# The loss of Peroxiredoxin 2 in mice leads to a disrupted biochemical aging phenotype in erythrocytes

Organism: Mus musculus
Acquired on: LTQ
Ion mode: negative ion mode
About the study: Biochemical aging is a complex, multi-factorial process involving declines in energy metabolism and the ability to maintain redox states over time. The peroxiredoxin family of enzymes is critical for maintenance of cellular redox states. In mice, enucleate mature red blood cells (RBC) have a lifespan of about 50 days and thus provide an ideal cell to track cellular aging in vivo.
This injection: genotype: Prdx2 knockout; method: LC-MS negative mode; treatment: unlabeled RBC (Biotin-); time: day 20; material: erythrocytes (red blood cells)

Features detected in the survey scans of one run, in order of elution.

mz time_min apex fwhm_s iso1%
127.1 1.02 8.6e3 5 -
237.1 1.02 1.2e3 2 -
245.1 1.03 4.7e3 4 -
344.2 1.03 1.1e3 9 -
416.9 1.03 1.0e3 5 42
434.0 1.04 4.3e3 5 -
200.2 1.04 3.1e3 3 -
233.1 1.04 1.4e3 7 -
312.2 1.04 1.2e3 5 -
322.1 1.04 1.0e3 3 -
120.3 1.06 4.6e3 10 -
100.2 1.06 4.1e3 26 -
330.4 1.06 2.1e3 19 -
282.5 1.06 2.2e3 10 -
274.9 1.06 1.2e3 7 -
252.4 1.06 1.0e3 7 -
364.1 1.07 3.0e3 3 -
328.7 1.07 1.1e3 5 -
224.1 1.09 4.0e3 3 -
250.3 1.09 1.4e3 2 -
327.0 1.09 1.3e3 2 -
473.0 1.09 1.0e3 2 -
239.1 1.09 2.3e3 5 -
316.5 1.09 1.6e3 29 -
206.1 1.09 1.2e3 4 -
235.0 1.10 1.8e3 6 -
216.2 1.10 1.4e3 7 -
273.1 1.10 1.2e3 3 -
295.2 1.10 1.2e3 14 -
357.1 1.10 1.1e3 4 -
302.9 1.11 1.2e4 2 17
196.9 1.11 1.2e4 3 22
167.1 1.11 5.8e3 5 -
302.1 1.11 2.4e3 4 -
325.2 1.11 2.3e3 3 -
341.2 1.11 2.2e3 3 37
156.2 1.11 1.8e3 20 -
300.2 1.11 1.0e3 4 -
212.1 1.12 5.9e3 4 -
196.2 1.12 3.1e3 4 -
338.1 1.12 3.1e3 4 35
251.0 1.12 2.5e3 4 -
662.9 1.12 1.2e3 2 26
334.7 1.12 1.0e3 4 -
148.2 1.12 7.1e3 5 -
264.3 1.12 1.5e3 3 -
259.0 1.13 1.4e3 9 -
111.2 1.14 2.6e3 5 -
278.2 1.15 1.4e3 2 -
422.9 1.15 2.2e3 2 22
312.2 1.16 1.3e3 13 -
381.0 1.18 1.9e3 3 -
299.2 1.18 1.2e3 13 -
351.3 1.19 1.4e3 3 -
344.1 1.19 1.4e3 2 -
261.1 1.20 1.6e3 8 -
350.7 1.20 1.2e3 5 -
246.1 1.21 2.0e3 12 -
378.1 1.21 1.3e3 4 -
252.1 1.21 1.2e3 3 -
623.8 1.22 3.0e3 2 -
264.0 1.22 1.2e3 5 -
204.1 1.22 1.1e3 13 -
229.9 1.23 9.5e3 3 -
229.1 1.23 6.9e3 3 -
374.9 1.23 1.2e3 2 -
320.4 1.24 2.8e3 2 20
222.2 1.24 1.8e3 21 -
351.7 1.24 1.1e3 2 -
355.1 1.24 1.1e3 4 -
251.2 1.25 1.1e3 6 -
220.2 1.25 1.1e3 6 -
180.1 1.25 5.3e3 3 -
258.3 1.26 1.0e3 4 -
532.5 1.27 1.7e3 1 -
447.1 1.27 1.6e3 2 22
285.5 1.27 1.4e3 3 -
303.7 1.27 1.3e3 1 -
242.2 1.28 4.0e3 2 -
326.2 1.28 1.5e3 5 -
749.2 1.28 1.2e3 2 -
396.7 1.28 2.4e3 3 13
396.1 1.29 1.2e3 4 -
458.4 1.29 1.2e3 1 -
533.0 1.29 1.1e3 5 -
287.4 1.29 1.1e3 4 -
748.1 1.30 3.2e3 2 -
696.2 1.30 1.3e3 3 -
274.2 1.32 6.9e3 2 16
993.6 1.32 2.2e3 1 -
540.1 1.32 2.1e3 1 17
236.2 1.33 4.4e3 2 25
699.5 1.33 1.2e3 2 42
348.1 1.33 1.1e3 3 -
759.9 1.33 1.0e3 2 -
682.1 1.34 4.5e3 1 -
351.1 1.34 1.3e3 4 -
350.1 1.34 1.8e3 2 -
224.1 1.36 3.1e3 3 -
329.5 1.36 1.3e3 10 -
664.2 1.37 1.7e3 2 -
309.2 1.37 1.1e3 2 -
252.5 1.37 1.1e3 7 -
278.0 1.38 6.1e3 2 -
466.0 1.38 1.2e4 2 24
279.1 1.38 5.0e3 2 -
144.3 1.38 4.2e3 21 -
304.7 1.38 3.9e3 3 -
288.9 1.38 2.1e3 2 -
222.7 1.39 6.1e3 2 -
402.3 1.39 3.6e3 2 27
280.2 1.39 1.7e3 4 -
291.1 1.39 1.3e3 2 31
377.3 1.40 1.2e3 2 -
194.1 1.40 9.7e3 2 -
311.2 1.40 8.9e3 3 32
266.9 1.40 6.5e3 2 -
670.2 1.40 1.8e3 1 41
320.5 1.40 1.6e3 4 -
130.2 1.41 1.1e4 2 -
120.4 1.41 4.1e3 4 -
233.1 1.41 1.6e3 5 -
407.2 1.41 1.5e3 3 -
192.2 1.41 1.4e3 3 -
234.1 1.41 1.4e3 4 -
216.2 1.42 1.0e3 5 -
270.1 1.43 2.4e3 2 -
226.1 1.43 1.2e3 11 -
251.0 1.43 1.2e3 4 -
459.0 1.43 1.1e3 2 -
362.1 1.43 1.0e3 3 -
334.3 1.44 1.2e3 1 -
250.4 1.44 1.1e3 4 -
188.2 1.45 2.1e3 9 -
333.6 1.45 1.6e3 7 -
651.9 1.45 1.1e3 2 -
326.5 1.45 1.0e3 11 -
377.0 1.46 7.7e3 2 28
160.2 1.46 1.4e3 7 -
224.1 1.46 6.4e3 2 -
223.0 1.46 2.0e3 15 -
264.2 1.46 1.2e3 7 -
238.1 1.47 2.4e3 2 -
300.7 1.47 1.0e3 4 -
259.0 1.48 1.6e3 3 -
350.1 1.48 1.3e3 5 -
274.8 1.50 1.1e3 4 -
228.1 1.52 3.3e3 3 -
302.2 1.53 3.5e3 2 28
267.1 1.53 3.4e3 3 31
378.2 1.53 2.4e3 2 -
242.1 1.53 2.1e3 3 -
237.2 1.53 2.0e3 2 -
261.1 1.53 1.6e3 9 -
390.2 1.53 1.1e3 2 24
363.1 1.54 4.4e3 2 -
299.1 1.54 1.2e3 3 -
355.2 1.55 2.6e3 2 -
271.2 1.56 1.7e3 5 -
259.1 1.56 5.0e3 2 -
260.3 1.56 1.5e3 2 -
808.0 1.56 1.0e3 3 -
344.5 1.57 1.1e3 6 -
244.8 1.58 2.1e3 28 -
329.8 1.58 1.0e3 4 -
226.2 1.59 1.9e3 3 -
110.2 1.61 1.2e3 5 -
420.1 1.63 3.2e3 4 36
410.0 1.63 1.6e3 1 -
299.3 1.64 1.1e3 5 -
316.6 1.65 1.6e3 8 -
236.1 1.66 2.1e3 2 -
190.2 1.67 5.6e3 2 -
365.2 1.67 1.2e3 2 -
244.2 1.67 1.0e3 6 -
398.2 1.68 2.3e3 3 24
497.9 1.70 2.5e3 2 43
251.2 1.70 2.2e3 2 -
156.3 1.70 1.8e3 18 -
443.0 1.72 5.9e3 3 23
383.2 1.72 3.2e3 2 19
313.1 1.72 3.2e3 4 31
234.3 1.72 1.1e3 2 -
311.1 1.73 1.0e4 4 31
266.7 1.73 1.4e3 12 -
293.1 1.73 1.4e3 3 -
513.0 1.73 1.0e3 3 -
662.2 1.74 1.5e3 2 45
257.2 1.74 1.5e3 16 -
372.8 1.74 1.0e3 4 -
256.3 1.75 4.0e3 5 -
202.2 1.75 1.7e3 3 -
347.2 1.75 1.4e3 3 -
421.0 1.75 1.1e3 3 -
485.0 1.76 1.3e3 2 -
250.3 1.76 1.1e3 19 -
397.1 1.76 1.2e3 2 -
332.7 1.77 1.0e3 3 -
268.6 1.78 1.4e3 6 -
246.7 1.78 1.4e3 2 -
